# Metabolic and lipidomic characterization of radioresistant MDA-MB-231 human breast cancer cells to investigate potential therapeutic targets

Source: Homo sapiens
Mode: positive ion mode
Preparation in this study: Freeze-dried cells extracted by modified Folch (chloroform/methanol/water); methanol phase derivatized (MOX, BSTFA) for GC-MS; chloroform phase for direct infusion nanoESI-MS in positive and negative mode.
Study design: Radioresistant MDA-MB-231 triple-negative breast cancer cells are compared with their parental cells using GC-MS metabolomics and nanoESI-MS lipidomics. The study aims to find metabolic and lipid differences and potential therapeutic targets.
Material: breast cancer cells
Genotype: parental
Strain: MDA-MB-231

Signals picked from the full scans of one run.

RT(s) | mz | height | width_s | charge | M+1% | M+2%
43 | 596.3 | 1.9e4 | 5 | - | - | -
43 | 822.9 | 2.4e4 | 5 | - | - | -
43 | 816.3 | 2.2e4 | 9 | - | - | -
43 | 585.4 | 1.8e4 | 2 | - | - | -
43 | 1044.8 | 1.7e4 | 1 | - | - | -
43 | 594.2 | 3.3e4 | 5 | - | - | -
43 | 579.7 | 2.9e4 | 10 | - | - | -
43 | 684.1 | 2.7e4 | 11 | - | - | -
43 | 625.0 | 2.2e4 | 13 | - | - | -
43 | 944.8 | 1.9e4 | 7 | - | - | -
43 | 975.7 | 1.9e4 | 1 | - | - | -
43 | 1156.2 | 1.8e4 | 1 | - | - | -
43 | 1039.4 | 1.8e4 | 7 | - | - | -
43 | 609.0 | 3.0e4 | 15 | - | - | -
43 | 1087.9 | 1.9e4 | 3 | - | - | -
43 | 780.8 | 1.8e4 | 2 | - | - | -
43 | 599.0 | 1.8e4 | 7 | - | - | -
43 | 812.3 | 1.7e4 | 2 | 1 | 78 | -
43 | 598.7 | 1.7e4 | 2 | - | - | -
43 | 508.6 | 2.3e4 | 3 | - | - | -
43 | 703.6 | 2.2e4 | 11 | - | - | -
43 | 896.5 | 2.1e4 | 1 | - | - | -
43 | 703.8 | 2.0e4 | 1 | - | - | -
43 | 793.4 | 1.8e4 | 1 | - | - | -
43 | 835.5 | 1.7e4 | 4 | - | - | -
44 | 718.5 | 2.3e4 | 3 | - | - | -
44 | 763.7 | 1.8e4 | 2 | - | - | -
44 | 1168.0 | 1.7e4 | 3 | - | - | -
44 | 794.5 | 2.5e4 | 3 | - | - | -
44 | 815.6 | 2.3e4 | 6 | - | - | -
44 | 1037.8 | 2.3e4 | 8 | - | - | -
44 | 611.6 | 1.9e4 | 7 | - | - | -
44 | 895.5 | 3.3e4 | 2 | - | - | -
44 | 592.6 | 3.0e4 | 2 | - | - | -
44 | 537.3 | 2.3e4 | 3 | - | - | -
44 | 822.2 | 2.3e4 | 3 | - | - | -
44 | 835.1 | 2.2e4 | 4 | - | - | -
44 | 744.5 | 1.9e4 | 6 | 1 | 68 | -
44 | 627.4 | 1.8e4 | 4 | - | - | -
44 | 795.6 | 2.9e4 | 9 | - | - | -
44 | 1038.0 | 2.3e4 | 5 | - | - | -
44 | 757.8 | 2.0e4 | 5 | - | - | -
44 | 1041.6 | 2.0e4 | 7 | - | - | -
44 | 600.7 | 2.0e4 | 12 | - | - | -
44 | 685.6 | 1.8e4 | 3 | - | - | -
44 | 1033.1 | 1.7e4 | 3 | - | - | -
44 | 811.9 | 1.7e4 | 2 | - | - | -
44 | 808.6 | 2.9e4 | 3 | - | - | -
44 | 796.4 | 2.6e4 | 3 | - | - | -
44 | 824.7 | 2.5e4 | 11 | - | - | -
44 | 824.3 | 2.1e4 | 5 | - | - | -
44 | 1169.3 | 2.0e4 | 5 | - | - | -
44 | 1035.6 | 2.0e4 | 3 | - | - | -
44 | 986.5 | 2.0e4 | 1 | - | - | -
44 | 772.4 | 2.0e4 | 4 | - | - | -
44 | 616.7 | 1.9e4 | 5 | - | - | -
44 | 1059.7 | 1.7e4 | 1 | - | - | -
44 | 807.6 | 2.1e4 | 2 | - | - | -
44 | 615.1 | 2.1e4 | 7 | - | - | -
44 | 575.5 | 1.8e4 | 4 | - | - | -
44 | 564.3 | 3.0e4 | 6 | - | - | -
44 | 747.6 | 2.1e4 | 2 | - | - | -
44 | 812.5 | 1.9e4 | 10 | - | - | -
44 | 640.5 | 1.8e4 | 1 | - | - | -
44 | 749.0 | 1.7e4 | 2 | - | - | -
44 | 804.9 | 2.7e4 | 5 | - | - | -
44 | 612.1 | 2.4e4 | 4 | - | - | -
44 | 608.0 | 2.3e4 | 7 | - | - | -
44 | 806.6 | 2.0e4 | 2 | - | - | -
44 | 611.8 | 1.9e4 | 5 | - | - | -
44 | 581.0 | 1.9e4 | 4 | - | - | -
44 | 846.4 | 1.8e4 | 2 | - | - | -
44 | 562.5 | 1.8e4 | 1 | - | - | -
44 | 822.6 | 1.7e4 | 2 | - | - | -
45 | 578.7 | 3.4e4 | 3 | - | - | -
45 | 508.7 | 2.5e4 | 4 | - | - | -
45 | 795.2 | 2.1e4 | 9 | - | - | -
45 | 1015.4 | 2.0e4 | 6 | - | - | -
45 | 1045.2 | 1.8e4 | 6 | 1 | 73 | -
45 | 641.5 | 1.8e4 | 3 | - | - | -
45 | 734.5 | 3.5e4 | 9 | - | - | -
45 | 593.0 | 3.2e4 | 6 | - | - | -
45 | 1036.6 | 2.9e4 | 22 | - | - | -
45 | 595.3 | 2.8e4 | 3 | - | - | -
45 | 783.0 | 2.4e4 | 4 | - | - | -
45 | 1037.1 | 2.2e4 | 5 | - | - | -
45 | 612.6 | 1.9e4 | 3 | - | - | -
45 | 896.5 | 1.8e4 | 1 | 1 | 59 | -
45 | 687.8 | 1.8e4 | 4 | - | - | -
45 | 825.9 | 1.8e4 | 2 | - | - | -
45 | 758.0 | 3.2e4 | 3 | - | - | -
45 | 810.6 | 2.6e4 | 6 | - | - | -
45 | 754.6 | 2.0e4 | 6 | - | - | -
45 | 707.6 | 1.8e4 | 8 | - | - | -
45 | 813.7 | 1.7e4 | 5 | - | - | -
45 | 817.1 | 3.0e4 | 8 | - | - | -
45 | 748.5 | 2.0e4 | 3 | - | - | -
45 | 625.6 | 1.8e4 | 5 | - | - | -
45 | 783.6 | 2.6e4 | 10 | - | - | -
45 | 585.1 | 2.6e4 | 7 | - | - | -
45 | 1042.8 | 2.1e4 | 2 | 1 | 84 | -
45 | 504.6 | 1.7e4 | 3 | - | - | -
45 | 747.1 | 1.7e4 | 3 | - | - | -
45 | 820.8 | 2.9e4 | 5 | - | - | -
45 | 775.1 | 2.1e4 | 7 | - | - | -
45 | 1039.0 | 1.9e4 | 10 | - | - | -
45 | 606.5 | 1.9e4 | 3 | - | - | -
45 | 773.1 | 1.7e4 | 2 | - | - | -
45 | 586.1 | 1.7e4 | 11 | - | - | -
45 | 565.1 | 1.7e4 | 4 | - | - | -
45 | 676.3 | 1.7e4 | 4 | 1 | 58 | -
45 | 895.4 | 2.7e4 | 7 | - | - | -
45 | 834.3 | 2.5e4 | 16 | - | - | -
45 | 1034.7 | 2.3e4 | 7 | - | - | -
45 | 607.4 | 2.2e4 | 1 | - | - | -
45 | 768.9 | 2.0e4 | 1 | - | - | -
45 | 826.1 | 1.9e4 | 7 | - | - | -
45 | 532.1 | 3.6e4 | 7 | - | - | -
45 | 600.7 | 3.2e4 | 4 | - | - | -
45 | 822.5 | 2.5e4 | 7 | - | - | -
45 | 721.5 | 2.2e4 | 5 | - | - | -
45 | 832.1 | 2.2e4 | 2 | - | - | -
45 | 617.0 | 2.0e4 | 5 | - | - | -
45 | 716.5 | 1.9e4 | 3 | - | - | -
46 | 762.7 | 3.5e4 | 3 | - | - | -
46 | 833.0 | 2.4e4 | 4 | - | - | -
46 | 822.7 | 2.4e4 | 12 | 1 | 73 | -
46 | 763.0 | 2.3e4 | 1 | - | - | -
46 | 624.9 | 2.0e4 | 13 | - | - | -
46 | 810.8 | 2.3e4 | 4 | - | - | -
46 | 613.1 | 2.0e4 | 5 | - | - | -
46 | 720.1 | 2.5e4 | 1 | - | - | -
46 | 592.4 | 2.3e4 | 4 | - | - | -
46 | 834.7 | 2.1e4 | 5 | - | - | -
46 | 797.9 | 2.1e4 | 3 | - | - | -
46 | 1168.4 | 2.1e4 | 8 | - | - | -
46 | 1070.0 | 2.0e4 | 5 | - | - | -
46 | 1055.2 | 1.7e4 | 1 | - | - | -
46 | 759.7 | 3.6e4 | 3 | - | - | -
46 | 782.6 | 3.1e4 | 5 | - | - | -
46 | 831.7 | 3.0e4 | 2 | - | - | -
46 | 598.8 | 1.8e4 | 3 | - | - | -
46 | 600.0 | 1.7e4 | 6 | - | - | -
46 | 718.5 | 3.2e4 | 4 | - | - | -
46 | 734.9 | 2.9e4 | 1 | - | - | -
46 | 809.4 | 2.7e4 | 4 | - | - | -
46 | 522.5 | 2.0e4 | 3 | - | - | -
46 | 835.4 | 1.9e4 | 1 | - | - | -
46 | 627.5 | 1.9e4 | 2 | - | - | -
46 | 563.6 | 3.2e4 | 1 | - | - | -
46 | 817.9 | 3.1e4 | 2 | - | - | -
46 | 782.3 | 3.0e4 | 3 | - | - | -
46 | 626.9 | 2.2e4 | 2 | - | - | -
46 | 808.8 | 1.8e4 | 0 | - | - | -
47 | 1028.3 | 2.1e4 | 2 | - | - | -
47 | 688.1 | 1.7e4 | 8 | - | - | -
47 | 769.5 | 2.0e4 | 7 | - | - | -
47 | 1054.6 | 1.9e4 | 1 | - | - | -
47 | 1042.3 | 2.2e4 | 13 | - | - | -
47 | 748.6 | 2.1e4 | 2 | - | - | -
47 | 531.7 | 2.0e4 | 3 | - | - | -
47 | 685.0 | 2.0e4 | 7 | - | - | -
47 | 673.1 | 1.8e4 | 1 | - | - | -
47 | 1042.8 | 1.8e4 | 3 | - | - | -
47 | 775.7 | 1.7e4 | 1 | - | - | -
47 | 805.4 | 2.7e4 | 4 | - | - | -
47 | 791.0 | 2.0e4 | 1 | - | - | -
47 | 823.4 | 1.7e4 | 2 | - | - | -
47 | 1014.1 | 3.1e4 | 5 | - | - | -
47 | 1008.8 | 2.9e4 | 5 | - | - | -
47 | 808.6 | 2.9e4 | 7 | 1 | 75 | -
47 | 704.5 | 2.1e4 | 5 | - | - | -
47 | 824.2 | 1.8e4 | 3 | - | - | -
47 | 816.0 | 1.7e4 | 1 | - | - | -
47 | 985.1 | 3.0e4 | 6 | - | - | -
47 | 747.5 | 2.7e4 | 7 | - | - | -
47 | 792.4 | 2.2e4 | 12 | 1 | 76 | -
47 | 1028.7 | 1.7e4 | 3 | - | - | -
47 | 816.9 | 3.3e4 | 12 | - | - | -
47 | 1010.0 | 3.1e4 | 4 | - | - | -
47 | 687.1 | 2.4e4 | 10 | - | - | -
47 | 810.8 | 2.1e4 | 2 | - | - | -
47 | 848.3 | 1.9e4 | 3 | - | - | -
47 | 813.6 | 1.7e4 | 2 | - | - | -
47 | 578.3 | 3.2e4 | 6 | - | - | -
47 | 1036.3 | 2.3e4 | 8 | - | - | -
48 | 564.2 | 3.0e4 | 5 | - | - | -
48 | 609.3 | 3.0e4 | 4 | - | - | -
48 | 592.5 | 2.5e4 | 6 | - | - | -
48 | 985.4 | 2.3e4 | 6 | 1 | 88 | -
48 | 896.1 | 2.2e4 | 1 | - | - | -
48 | 508.6 | 2.1e4 | 2 | - | - | -
48 | 822.5 | 2.0e4 | 1 | - | - | -
48 | 607.4 | 1.9e4 | 2 | - | - | -
48 | 795.8 | 3.3e4 | 1 | - | - | -
48 | 706.5 | 2.9e4 | 6 | - | - | -
48 | 833.4 | 2.7e4 | 1 | - | - | -
48 | 747.9 | 2.5e4 | 3 | - | - | -
48 | 775.4 | 2.4e4 | 2 | - | - | -
48 | 834.8 | 1.8e4 | 1 | - | - | -
48 | 677.1 | 1.8e4 | 3 | - | - | -
48 | 591.0 | 1.7e4 | 13 | - | - | -
48 | 608.9 | 3.0e4 | 2 | - | - | -
48 | 985.7 | 2.2e4 | 2 | - | - | -
48 | 612.1 | 2.2e4 | 6 | - | - | -
48 | 1169.6 | 1.9e4 | 3 | - | - | -
48 | 504.6 | 1.8e4 | 5 | - | - | -
48 | 626.1 | 1.8e4 | 7 | - | - | -
48 | 943.7 | 2.5e4 | 1 | - | - | -
48 | 676.5 | 2.1e4 | 2 | - | - | -
48 | 1155.7 | 1.8e4 | 2 | 1 | 66 | -
48 | 564.2 | 3.2e4 | 6 | - | - | -
48 | 768.5 | 2.9e4 | 8 | - | - | -
48 | 609.7 | 2.7e4 | 4 | - | - | -
48 | 816.4 | 2.7e4 | 1 | - | - | -
48 | 609.4 | 2.6e4 | 6 | - | - | -
48 | 756.5 | 2.5e4 | 3 | - | - | -
48 | 721.4 | 2.3e4 | 5 | - | - | -
48 | 735.7 | 2.3e4 | 2 | - | - | -
48 | 811.6 | 2.1e4 | 10 | - | - | -
48 | 1042.6 | 2.0e4 | 12 | - | - | -
48 | 776.2 | 1.8e4 | 9 | - | - | -
48 | 783.1 | 1.8e4 | 1 | - | - | -
48 | 599.1 | 1.8e4 | 2 | - | - | -
48 | 793.3 | 1.7e4 | 6 | - | - | -
48 | 1169.2 | 1.7e4 | 10 | - | - | -
48 | 895.5 | 2.8e4 | 14 | - | - | -
48 | 1033.3 | 1.9e4 | 11 | 1 | 85 | -
48 | 722.4 | 1.8e4 | 1 | - | - | -
48 | 770.5 | 1.7e4 | 4 | - | - | -
48 | 790.3 | 2.7e4 | 9 | - | - | -
48 | 836.7 | 2.0e4 | 2 | 1 | 72 | -
48 | 685.2 | 1.8e4 | 1 | - | - | -
49 | 1035.3 | 2.5e4 | 3 | - | - | -
49 | 671.2 | 2.2e4 | 8 | 1 | 51 | -
49 | 624.5 | 2.0e4 | 3 | - | - | -
49 | 1009.4 | 3.6e4 | 8 | - | - | -
49 | 775.4 | 2.2e4 | 14 | - | - | -
49 | 906.1 | 1.7e4 | 3 | - | - | -
49 | 684.1 | 3.1e4 | 4 | - | - | -
49 | 1168.5 | 2.6e4 | 4 | - | - | -
49 | 579.4 | 2.4e4 | 7 | - | - | -
49 | 703.3 | 2.1e4 | 4 | - | - | -
49 | 687.3 | 2.1e4 | 16 | 1 | 64 | -
49 | 820.6 | 2.7e4 | 4 | - | - | -
49 | 797.4 | 2.4e4 | 3 | - | - | -
49 | 1033.8 | 1.7e4 | 2 | - | - | -
49 | 810.5 | 2.9e4 | 3 | - | - | -
49 | 895.3 | 2.5e4 | 1 | - | - | -
49 | 746.2 | 2.5e4 | 3 | - | - | -
49 | 733.2 | 2.3e4 | 1 | - | - | -
49 | 805.5 | 2.2e4 | 4 | - | - | -
49 | 1044.4 | 1.9e4 | 7 | - | - | -
49 | 775.3 | 1.9e4 | 3 | - | - | -
49 | 1043.3 | 1.8e4 | 11 | - | - | -
49 | 1069.1 | 1.8e4 | 3 | - | - | -
49 | 671.0 | 1.7e4 | 3 | - | - | -
49 | 1036.0 | 2.6e4 | 19 | 1 | 100 | -
49 | 608.1 | 2.4e4 | 9 | - | - | -
49 | 809.4 | 2.2e4 | 12 | - | - | -
49 | 685.9 | 1.9e4 | 9 | - | - | -
49 | 748.8 | 1.7e4 | 2 | - | - | -
49 | 817.9 | 2.9e4 | 4 | - | - | -
49 | 1009.7 | 2.9e4 | 5 | - | - | -
49 | 815.0 | 2.5e4 | 7 | - | - | -
49 | 680.0 | 1.9e4 | 4 | - | - | -
49 | 706.8 | 1.8e4 | 2 | - | - | -
49 | 565.1 | 2.2e4 | 3 | - | - | -
49 | 825.3 | 2.1e4 | 11 | - | - | -
49 | 772.7 | 1.8e4 | 1 | - | - | -
50 | 593.5 | 2.7e4 | 3 | - | - | -
50 | 533.2 | 1.9e4 | 6 | - | - | -
50 | 944.8 | 1.9e4 | 4 | 1 | 72 | -
50 | 614.9 | 1.9e4 | 8 | - | - | -
50 | 592.8 | 2.8e4 | 10 | - | - | -
50 | 812.8 | 2.6e4 | 1 | - | - | -
50 | 732.0 | 2.4e4 | 1 | - | - | -
50 | 811.7 | 2.1e4 | 14 | - | - | -
50 | 812.3 | 1.9e4 | 14 | - | - | -
50 | 615.7 | 1.9e4 | 1 | - | - | -
50 | 821.7 | 1.7e4 | 7 | - | - | -
50 | 984.6 | 3.0e4 | 0 | 1 | 83 | -
50 | 798.5 | 2.3e4 | 8 | - | - | -
50 | 734.0 | 2.3e4 | 2 | - | - | -
50 | 585.4 | 2.2e4 | 7 | - | - | -
50 | 895.8 | 3.1e4 | 8 | - | - | -
50 | 720.0 | 2.1e4 | 2 | - | - | -
50 | 796.4 | 2.8e4 | 7 | - | - | -
50 | 735.0 | 2.5e4 | 3 | - | - | -
50 | 795.9 | 2.0e4 | 5 | - | - | -
50 | 1043.1 | 1.8e4 | 4 | - | - | -
50 | 1037.8 | 2.6e4 | 2 | - | - | -
50 | 772.5 | 2.5e4 | 4 | - | - | -
50 | 718.7 | 2.3e4 | 1 | - | - | -
50 | 596.1 | 1.7e4 | 2 | - | - | -
50 | 762.5 | 3.7e4 | 7 | - | - | -
50 | 706.5 | 3.0e4 | 6 | - | - | -
50 | 703.4 | 2.4e4 | 8 | - | - | -
50 | 704.6 | 2.4e4 | 5 | - | - | -
50 | 799.8 | 2.1e4 | 4 | - | - | -
50 | 533.1 | 1.8e4 | 8 | - | - | -
51 | 640.7 | 2.5e4 | 1 | 1 | 47 | -
51 | 816.6 | 2.4e4 | 3 | - | - | -
51 | 826.2 | 2.2e4 | 9 | 1 | 67 | -
51 | 598.7 | 2.2e4 | 5 | - | - | -
51 | 593.5 | 2.1e4 | 3 | - | - | -
51 | 809.9 | 1.9e4 | 2 | - | - | -
51 | 730.3 | 1.8e4 | 4 | 1 | 66 | -
51 | 606.7 | 1.7e4 | 5 | - | - | -
51 | 593.2 | 2.6e4 | 3 | - | - | -
51 | 684.2 | 2.4e4 | 5 | - | - | -
51 | 832.2 | 2.4e4 | 6 | - | - | -
51 | 810.9 | 2.2e4 | 7 | - | - | -
51 | 643.2 | 1.8e4 | 8 | - | - | -
51 | 1169.4 | 1.8e4 | 5 | - | - | -
51 | 718.5 | 2.8e4 | 6 | - | - | -
51 | 833.1 | 2.2e4 | 5 | - | - | -
51 | 894.8 | 2.1e4 | 7 | - | - | -
51 | 684.9 | 2.1e4 | 6 | - | - | -
51 | 742.4 | 2.0e4 | 3 | 1 | 73 | -
51 | 759.4 | 3.5e4 | 5 | - | - | -
51 | 610.1 | 2.7e4 | 5 | - | - | -
51 | 815.7 | 2.0e4 | 2 | - | - | -
51 | 794.8 | 1.9e4 | 4 | - | - | -
51 | 1057.9 | 1.9e4 | 2 | 1 | 61 | -
51 | 1015.4 | 1.9e4 | 7 | - | - | -
51 | 1032.9 | 1.8e4 | 10 | - | - | -
51 | 823.6 | 1.7e4 | 2 | - | - | -
51 | 789.9 | 3.1e4 | 5 | - | - | -
51 | 1068.9 | 2.4e4 | 2 | - | - | -
51 | 808.4 | 2.4e4 | 1 | - | - | -
51 | 775.0 | 2.3e4 | 4 | - | - | -
51 | 627.0 | 2.2e4 | 7 | - | - | -
51 | 784.0 | 2.0e4 | 1 | - | - | -
51 | 768.1 | 1.9e4 | 2 | - | - | -
51 | 598.2 | 1.7e4 | 9 | - | - | -
51 | 594.2 | 3.1e4 | 8 | - | - | -
51 | 921.0 | 2.1e4 | 1 | - | - | -
51 | 1034.3 | 2.0e4 | 5 | - | - | -
51 | 707.5 | 1.8e4 | 10 | - | - | -
52 | 832.5 | 2.8e4 | 9 | - | - | -
52 | 584.9 | 2.4e4 | 5 | - | - | -
52 | 627.0 | 2.4e4 | 10 | - | - | -
52 | 1042.3 | 1.9e4 | 1 | - | - | -
52 | 775.4 | 1.9e4 | 4 | - | - | -
52 | 1010.0 | 3.7e4 | 8 | - | - | -
52 | 768.5 | 2.5e4 | 6 | - | - | -
52 | 748.8 | 2.3e4 | 1 | - | - | -
52 | 832.8 | 2.3e4 | 9 | - | - | -
52 | 1037.8 | 2.1e4 | 7 | - | - | -
52 | 625.2 | 2.1e4 | 5 | - | - | -
52 | 592.0 | 2.1e4 | 1 | - | - | -
52 | 641.0 | 2.0e4 | 5 | - | - | -
52 | 774.6 | 1.9e4 | 1 | - | - | -
52 | 1042.1 | 1.9e4 | 2 | - | - | -
52 | 1039.3 | 1.7e4 | 11 | - | - | -
52 | 508.8 | 2.4e4 | 4 | - | - | -
52 | 704.5 | 2.3e4 | 4 | - | - | -
52 | 1008.5 | 1.9e4 | 3 | - | - | -
52 | 624.8 | 1.8e4 | 5 | - | - | -
52 | 792.7 | 1.7e4 | 4 | - | - | -
52 | 610.7 | 3.4e4 | 1 | - | - | -
52 | 896.8 | 2.3e4 | 2 | - | - | -
52 | 730.6 | 2.2e4 | 8 | 1 | 72 | -
52 | 810.3 | 2.1e4 | 6 | 1 | 76 | -
52 | 595.6 | 2.1e4 | 4 | - | - | -
52 | 1072.4 | 1.7e4 | 5 | - | - | -
52 | 782.6 | 3.1e4 | 5 | - | - | -
52 | 579.3 | 3.1e4 | 8 | - | - | -
52 | 1014.1 | 2.9e4 | 7 | - | - | -
52 | 748.3 | 2.6e4 | 3 | - | - | -
52 | 825.7 | 2.1e4 | 2 | - | - | -
52 | 670.7 | 1.9e4 | 3 | - | - | -
52 | 1044.3 | 1.7e4 | 4 | - | - | -
52 | 985.3 | 3.2e4 | 5 | 1 | 79 | -
52 | 768.6 | 2.3e4 | 1 | - | - | -
52 | 792.4 | 2.0e4 | 12 | - | - | -
52 | 821.9 | 1.9e4 | 2 | - | - | -
52 | 522.8 | 1.8e4 | 8 | - | - | -
52 | 1028.0 | 1.8e4 | 3 | - | - | -
52 | 719.6 | 2.2e4 | 5 | - | - | -
52 | 1058.5 | 1.9e4 | 5 | - | - | -
52 | 831.8 | 2.0e4 | 14 | - | - | -
52 | 735.6 | 2.0e4 | 5 | - | - | -
52 | 772.6 | 1.9e4 | 7 | 1 | 70 | -
52 | 614.8 | 1.8e4 | 11 | - | - | -
52 | 564.2 | 3.1e4 | 3 | - | - | -
52 | 1014.5 | 3.0e4 | 7 | - | - | -
52 | 808.4 | 2.4e4 | 3 | - | - | -
52 | 598.8 | 1.9e4 | 8 | - | - | -
53 | 819.9 | 3.6e4 | 2 | - | - | -
53 | 585.1 | 2.9e4 | 3 | - | - | -
53 | 703.7 | 2.5e4 | 1 | - | - | -
53 | 607.2 | 2.3e4 | 8 | - | - | -
53 | 780.6 | 2.1e4 | 3 | - | - | -
53 | 627.4 | 2.0e4 | 4 | - | - | -
53 | 594.4 | 3.1e4 | 4 | - | - | -
53 | 809.6 | 2.6e4 | 10 | - | - | -
53 | 783.7 | 2.0e4 | 2 | - | - | -
53 | 626.3 | 1.8e4 | 5 | - | - | -
